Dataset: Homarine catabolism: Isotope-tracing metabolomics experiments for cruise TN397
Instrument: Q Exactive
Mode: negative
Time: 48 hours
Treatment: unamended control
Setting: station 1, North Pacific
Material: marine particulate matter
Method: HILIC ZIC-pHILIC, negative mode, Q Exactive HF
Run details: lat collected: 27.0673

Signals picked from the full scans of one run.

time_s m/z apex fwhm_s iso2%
352 199.0618 5.0e4 5 -
353 115.0138 7.2e4 9 -
353 103.0290 6.8e4 62 -
353 134.0543 6.3e4 15 -
353 92.0129 5.7e4 6 -
353 122.0542 5.6e4 15 -
353 257.1157 5.4e4 9 -
354 87.0440 4.4e5 99 -
355 205.0726 6.8e4 15 -
355 191.0568 6.6e4 12 -
355 111.0382 5.0e4 9 -
355 292.1919 4.2e4 5 -
356 124.0335 4.1e4 9 -
358 155.0354 9.7e4 24 -
358 101.0344 8.5e4 99 -
358 105.9823 8.4e4 10 -
358 189.0888 8.1e4 78 -
358 237.0891 6.7e4 8 -
358 149.0539 5.2e4 15 -
358 106.0600 4.8e4 13 -
359 61.1153 2.5e5 17 -
359 248.7661 6.8e4 9 -
359 112.0141 6.0e4 11 -
359 211.9118 4.9e4 7 -
359 339.9041 4.8e4 15 -
360 174.0665 1.2e5 23 -
360 61.0270 9.9e4 21 -
360 193.0726 7.1e4 51 -
360 131.0604 6.0e4 21 -
360 199.1699 5.6e4 41 -
360 136.9474 4.4e4 18 -
361 158.0544 7.2e4 4 -
361 132.0193 5.8e4 76 -
362 78.9656 5.9e4 74 -
363 237.1242 3.8e5 284 -
364 152.0378 1.2e5 17 -
364 173.0573 4.8e4 5 -
365 91.0388 1.8e5 9 -
365 229.0842 6.0e4 19 -
365 108.0322 5.6e4 7 -
365 85.0031 5.0e4 17 -
366 93.9718 4.7e4 15 -
367 76.9868 4.7e5 5 -
367 199.0733 9.3e4 10 -
367 132.0385 7.2e4 11 -
367 336.3275 6.6e4 23 -
367 230.1047 6.3e4 7 -
367 129.0295 6.1e4 15 -
367 134.0544 5.5e4 7 -
367 117.0910 5.5e4 9 -
367 123.9898 5.0e4 7 -
367 82.0480 5.0e4 9 -
367 228.0696 5.0e4 9 -
367 151.0697 4.6e4 10 -
368 117.0194 1.2e5 12 -
368 201.0889 8.1e4 12 -
368 129.0547 7.0e4 43 -
368 119.0478 6.0e4 13 -
368 115.0054 5.9e4 29 -
368 115.0138 4.8e4 32 -
369 166.0615 9.4e4 9 -
369 77.9684 8.0e4 26 -
369 217.0840 5.5e4 7 -
369 135.0190 4.8e4 16 -
370 82.9598 8.0e4 30 -
370 68.0242 7.7e4 16 -
370 141.0659 6.4e4 10 -
370 226.9172 4.8e4 12 -
370 239.1126 4.5e4 4 -
371 79.9562 5.3e4 13 -
372 110.0712 5.8e4 10 -
372 137.0540 5.3e4 12 -
372 141.0295 4.8e4 5 -
373 100.0029 6.8e4 17 -
373 93.0195 6.8e4 21 -
373 139.0615 4.2e4 7 -
373 171.1383 5.9e4 19 -
373 126.0298 5.9e4 21 -
374 131.0434 6.5e4 11 -
374 248.7657 5.7e4 7 -
374 151.0504 5.2e4 26 -
374 105.9824 4.4e4 6 -
375 99.0552 5.6e4 58 -
376 172.0066 3.4e5 17 -
376 213.0735 1.2e5 55 -
377 114.9351 3.1e5 17 -
377 249.1785 6.0e4 16 -
378 214.0796 8.8e4 35 -
379 101.0596 1.9e5 37 -
379 82.0480 4.2e4 9 -
380 61.0367 9.6e4 35 -
380 230.1046 5.6e4 8 -
380 235.9534 4.4e4 9 -
381 96.0556 3.0e5 20 -
381 179.0568 8.9e4 13 -
381 155.0354 8.3e4 20 -
381 199.0733 7.9e4 11 -
381 137.0711 7.1e4 10 -
381 125.0710 7.0e4 13 -
381 154.0613 6.9e4 15 -
381 139.9371 6.9e4 28 -
381 182.0465 6.4e4 17 -
381 96.0192 5.9e4 21 -
381 165.0409 5.6e4 11 -
381 108.0322 5.3e4 12 -
381 110.0712 4.8e4 9 -
383 117.0197 1.5e5 5 -
383 79.9561 5.3e4 16 -
383 158.0351 4.4e4 7 -
383 76.0028 8.9e4 11 -
384 239.1398 8.1e4 87 -
384 157.0113 4.5e4 10 -
386 82.9598 6.6e4 18 -
386 117.0910 4.5e4 6 -
388 193.0725 4.5e4 13 -
389 189.0889 6.0e4 10 -
389 336.3276 5.7e4 5 -
389 215.1047 5.1e4 13 -
389 80.0106 4.8e4 15 -
392 61.0272 7.4e4 8 -
392 88.0028 7.1e4 60 -
392 243.0621 5.6e4 16 -
392 199.1700 4.7e4 34 -
394 115.0055 5.7e4 25 -
394 221.1545 5.2e4 17 -
394 238.1275 6.4e4 46 -
396 96.9686 4.8e5 22 -
397 109.9409 6.5e4 49 -
397 215.0093 5.5e4 23 -
397 112.0141 4.4e4 7 -
400 61.0013 3.3e5 7 -
403 114.9351 2.1e5 20 -
403 94.0399 9.3e4 21 -
403 200.0573 5.5e4 30 -
405 201.0778 5.7e4 29 -
406 115.0502 5.2e4 17 -
407 187.1082 1.0e5 19 -
407 134.0459 4.1e4 18 -
408 81.0446 4.9e5 7 -
408 147.0301 7.5e4 12 -
408 80.0242 7.0e4 13 -
408 203.0932 6.3e4 12 -
408 176.0572 5.2e4 14 -
408 222.9699 4.5e4 16 -
408 85.0031 4.2e4 6 -
409 336.3275 4.5e4 21 -
411 121.0509 5.3e5 15 -
411 105.0447 5.0e5 4 -
411 110.0429 1.3e5 11 -
411 117.0197 8.8e4 3 -
411 68.0242 7.4e4 37 -
411 204.0884 6.6e4 23 -
411 172.0703 4.4e4 10 -
411 201.0890 4.2e4 6 -
412 208.9340 5.0e4 26 -
416 210.0591 1.4e5 93 -
416 61.0044 4.7e4 11 -
416 339.9042 4.6e4 22 -
416 176.0822 4.5e4 21 -
416 237.0890 4.3e4 7 -
416 143.0354 4.3e4 16 -
418 76.0028 1.1e5 20 -
418 228.0886 6.0e4 9 -
418 115.0057 5.7e4 30 -
418 151.0504 5.3e4 16 -
418 191.0567 5.2e4 24 -
418 96.0192 4.1e4 12 -
419 66.0085 3.4e5 7 -
419 94.0035 6.1e4 21 -
419 117.0447 5.6e4 19 -
419 132.0193 4.1e4 8 -
420 471.9434 5.4e4 17 -
420 80.0106 4.9e4 27 -
420 249.1777 4.3e4 7 -
421 130.0863 1.8e5 13 -
421 121.0590 6.1e4 31 -
422 96.9686 4.3e5 14 -
422 61.0175 4.2e5 8 -
422 154.9465 1.3e5 52 -
422 140.9851 1.1e5 42 -
422 248.7659 6.1e4 12 -
422 211.9117 4.4e4 12 -
424 256.0859 7.2e4 35 -
425 135.0302 1.2e5 19 -
425 213.0891 8.1e4 28 -
426 302.0005 7.7e4 6 -
426 141.0183 6.4e4 8 -
426 79.9561 6.2e4 39 -
427 188.0923 1.9e5 9 -
427 129.0182 1.1e5 7 -
427 63.9913 5.4e4 5 -
427 258.0808 4.5e4 7 -
428 122.0349 3.2e5 8 -
428 177.0775 1.8e5 7 -
428 119.0240 1.1e5 16 -
428 179.0568 8.6e4 6 -
428 199.0618 4.7e4 9 -
429 171.1383 4.8e4 34 -
430 139.0156 1.9e5 15 -
431 213.0735 6.9e4 7 -
431 68.0242 5.6e4 16 -
433 155.0011 1.5e5 7 -
436 154.9465 1.3e5 25 -
436 158.0715 4.1e4 21 -
437 122.0348 2.4e5 7 -
437 339.9042 6.2e4 16 -
438 168.0493 1.3e5 98 -
438 112.0141 5.8e4 15 -
438 157.0113 5.3e4 49 -
438 206.0463 4.2e4 21 -
438 215.0094 4.1e4 26 -
439 235.9534 1.1e5 16 -
439 61.0041 7.9e4 14 -
439 173.9567 5.9e4 64 -
439 188.0572 4.4e4 4 -
440 96.9686 5.2e5 11 -
440 119.0338 7.8e4 6 -
440 201.0776 5.7e4 9 -
440 149.0824 5.5e4 9 -
440 228.0888 4.9e4 16 -
440 80.0106 4.6e4 26 -
440 155.0354 4.6e4 13 -
440 174.0665 4.5e4 6 -
440 146.0543 4.4e4 17 -
440 203.0932 4.2e4 15 -
441 208.9340 5.2e4 16 -
443 248.7663 6.0e4 6 -
443 94.0035 5.7e4 19 -
443 151.0504 4.4e4 11 -
444 302.0007 4.6e4 14 -
445 61.0174 4.7e5 6 -
445 141.0184 5.7e4 6 -
446 129.0183 7.8e4 8 -
446 222.9696 4.7e4 7 -
447 150.0300 4.9e4 20 -
447 191.0931 4.8e4 22 -
448 162.0413 2.9e5 23 -
448 170.9961 1.1e5 37 -
448 126.9862 5.6e4 6 -
448 115.0057 4.7e4 8 -
449 146.0451 6.8e4 8 -
449 210.0782 6.2e4 17 -
449 165.0186 6.1e4 30 -
449 228.0695 6.0e4 60 -
450 61.0166 5.3e5 25 -
450 129.0547 5.3e4 48 -
452 66.0085 2.7e5 5 -
452 76.0028 6.4e4 5 -
452 61.0430 5.4e4 16 -
452 204.0884 4.8e4 22 -
453 122.0349 2.4e5 12 -
453 112.0393 6.2e4 18 -
453 73.0157 5.5e4 14 -
453 129.0296 4.2e4 26 -
454 172.9572 5.0e5 32 -
454 61.0012 3.6e5 13 -
454 155.0011 1.1e5 14 -
454 213.0736 1.1e5 11 -
454 100.0029 6.1e4 55 -
457 82.9598 8.1e4 18 -
458 141.0006 7.4e4 15 -
458 61.0040 7.4e4 22 -
458 61.0107 4.4e4 8 -
459 61.0273 9.7e4 21 -
459 139.9371 6.3e4 12 -
459 94.0399 5.3e4 8 -
459 171.1383 5.2e4 21 -
460 122.0348 2.8e5 9 -
460 339.9043 5.3e4 6 -
461 108.9954 6.7e4 11 -
461 164.0457 5.3e4 7 -
462 61.2216 4.5e4 8 -
462 253.8835 4.4e4 4 -
463 471.9433 7.6e4 11 -
464 95.0602 5.4e4 6 -
464 188.0573 4.6e4 10 -
464 133.0509 3.8e5 5 -
464 130.0400 3.7e5 9 -
464 158.0464 6.7e4 5 -
464 133.0590 5.5e4 11 -
466 137.9396 2.5e5 32 -
466 330.8619 6.2e4 14 -
466 117.0183 6.1e4 10 -
467 115.0502 5.6e4 11 -
470 332.8597 1.0e5 15 -
470 141.0006 7.9e4 10 -
471 78.9304 7.6e4 8 -
472 226.9047 5.5e4 12 -
473 63.9994 1.1e5 17 -
474 61.0041 1.2e5 27 -
474 72.0079 1.2e5 26 -
474 292.0049 1.0e5 32 -
474 152.0457 8.2e4 11 -
474 120.0192 5.8e4 9 -
474 76.9868 4.0e5 4 -
474 66.0085 3.0e5 9 -
474 111.0552 2.5e5 16 -
474 115.0754 2.3e5 111 -
474 80.9020 1.5e5 16 -
474 76.0028 1.4e5 12 -
474 96.9106 9.4e4 12 -
474 73.0157 7.2e4 6 -
474 124.0287 5.5e4 13 -
474 169.8488 5.1e4 10 -
475 303.6813 2.2e5 45 -
475 80.8771 2.1e5 6 -
475 180.8414 2.0e5 40 -
475 78.8805 1.7e5 11 -
475 80.9535 1.6e5 11 -
475 78.9542 1.3e5 12 -
475 78.9045 1.2e5 26 -
475 213.0733 1.0e5 14 -
475 146.0351 6.9e4 13 -
476 167.0568 2.3e5 193 -
476 184.8223 1.6e5 39 -
477 303.8866 2.3e5 20 -
477 61.0360 1.4e5 43 -
477 189.0776 1.0e5 7 -
477 139.0504 8.4e4 7 -
478 301.8886 2.4e5 15 -
480 178.0714 4.4e5 14 -
480 301.6833 2.0e5 45 -
480 279.9200 1.1e5 11 -
480 275.9242 9.6e4 16 -
480 95.9749 9.1e4 32 -
481 116.0706 2.8e5 14 -
481 277.9220 1.8e5 13 -
481 178.8435 1.7e5 41 -
481 222.7646 1.2e5 27 -
481 139.0156 1.2e5 20 -
482 61.0270 1.4e5 43 -
482 224.7625 1.3e5 31 -
482 94.9127 1.3e5 25 -
483 305.6794 1.5e5 16 -
483 78.9307 1.3e5 20 -
483 89.0133 1.2e5 9 -
483 253.8835 1.1e5 41 -
483 78.9050 1.0e5 14 -
483 154.0866 6.1e4 9 -
484 160.8422 2.3e5 21 -
484 195.9974 2.1e5 11 -
484 197.9953 1.8e5 16 -
484 158.8442 1.4e5 17 -
484 267.0738 1.2e5 18 -
484 255.8817 1.0e5 19 -
484 61.0430 8.8e4 6 -
485 290.0069 1.2e5 22 -
485 88.0029 8.9e4 19 -
485 392.8194 7.7e4 10 -
485 117.0184 7.3e4 25 -
485 116.9334 6.8e4 28 -
485 182.8243 4.0e5 27 -
485 180.8263 2.0e5 27 -
485 284.2676 8.3e4 9 -
487 124.0506 2.5e5 5 -
487 147.0668 2.1e5 12 -
487 100.0393 1.2e5 28 -
487 174.9060 1.1e5 59 -
488 131.0353 3.6e5 4 -
488 163.0617 3.3e5 5 -
488 108.0192 2.4e5 6 -
488 97.0395 2.2e5 6 -
488 65.9974 1.8e5 35 -
488 121.0396 1.5e5 3 -
488 116.0243 1.4e5 14 -
488 149.0460 1.4e5 18 -
488 134.0714 1.3e5 26 -
488 162.8402 1.2e5 17 -
488 67.0289 1.2e5 37 -
488 96.9106 1.1e5 16 -
488 173.0460 9.5e4 15 -
488 72.9918 8.3e4 13 -
488 155.0011 3.7e5 9 -
488 61.1153 3.1e5 73 -
488 102.0549 2.1e5 106 -
488 218.8958 1.3e5 30 -
488 213.0735 9.3e4 16 -
490 214.0803 8.9e4 53 -
490 220.8938 8.6e4 8 -
491 262.7386 1.6e5 16 -
492 264.7366 1.3e5 12 -
492 115.0389 1.1e5 11 -
492 177.0774 1.0e5 18 -
492 78.9543 8.0e4 12 -
492 216.0887 5.6e4 5 -
493 135.0666 1.1e5 15 -
493 63.9994 9.8e4 43 -
493 98.0349 9.5e4 5 -
493 119.0605 7.2e4 10 -
493 78.9307 5.6e4 7 -
493 228.0697 4.2e4 14 -
494 108.0386 7.0e4 9 -
494 91.0389 5.9e4 49 -
495 189.0776 9.4e4 12 -
495 161.0460 7.1e4 5 -
496 76.9868 2.4e5 7 -
496 144.0558 1.3e5 23 -
496 125.0346 1.1e5 7 -
496 119.0240 1.1e5 13 -
496 160.0507 9.5e4 16 -
